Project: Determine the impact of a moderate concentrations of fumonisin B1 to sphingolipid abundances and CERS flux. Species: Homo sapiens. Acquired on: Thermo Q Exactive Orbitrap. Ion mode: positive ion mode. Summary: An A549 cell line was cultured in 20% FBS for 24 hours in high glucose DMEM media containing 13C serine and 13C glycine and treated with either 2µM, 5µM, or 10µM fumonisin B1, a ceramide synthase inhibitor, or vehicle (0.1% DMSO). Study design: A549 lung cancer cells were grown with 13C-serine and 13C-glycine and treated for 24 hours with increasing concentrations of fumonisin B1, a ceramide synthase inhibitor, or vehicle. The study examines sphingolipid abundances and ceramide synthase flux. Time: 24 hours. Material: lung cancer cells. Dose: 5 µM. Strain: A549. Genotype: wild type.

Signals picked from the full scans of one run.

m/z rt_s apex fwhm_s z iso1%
719.569 659 1.2e6 5 1 47
674.583 659 8.1e5 4 - -
892.591 659 3.8e5 5 - -
512.531 659 3.6e5 4 - -
926.523 659 3.5e5 6 - -
667.562 659 2.4e5 4 - -
1692.133 660 7.7e5 5 1 92
1649.086 660 7.2e5 5 1 146
1815.146 660 5.5e5 4 1 99
714.505 660 4.1e5 10 - -
616.538 660 3.8e5 4 - -
594.485 660 2.8e5 4 - -
891.576 660 2.6e5 5 - -
738.647 660 2.6e5 6 - -
795.565 660 2.5e5 3 - -
559.494 660 2.2e5 37 - -
1636.088 660 2.0e5 3 - -
1767.149 660 1.1e6 5 1 106
1676.103 660 7.2e5 7 - -
1750.120 660 6.8e5 4 1 87
864.596 660 6.5e5 5 1 51
1580.158 660 5.3e5 4 1 99
1591.082 660 5.1e5 6 1 74
746.250 660 4.5e5 5 - -
735.571 660 3.9e5 6 - -
874.275 660 3.8e5 5 - -
583.324 660 3.3e5 6 - -
663.418 660 3.1e5 4 - -
718.254 660 2.6e5 4 - -
716.522 661 1.5e6 8 1 41
828.554 661 1.4e6 6 1 57
1726.110 661 1.2e6 6 - -
838.552 661 7.6e5 6 - -
1728.120 661 6.1e5 7 - -
791.307 661 5.6e5 5 - -
714.280 661 4.7e5 5 - -
869.554 661 4.1e5 5 1 50
891.301 661 3.4e5 4 - -
1454.874 661 3.0e5 4 - -
603.293 661 3.0e5 4 - -
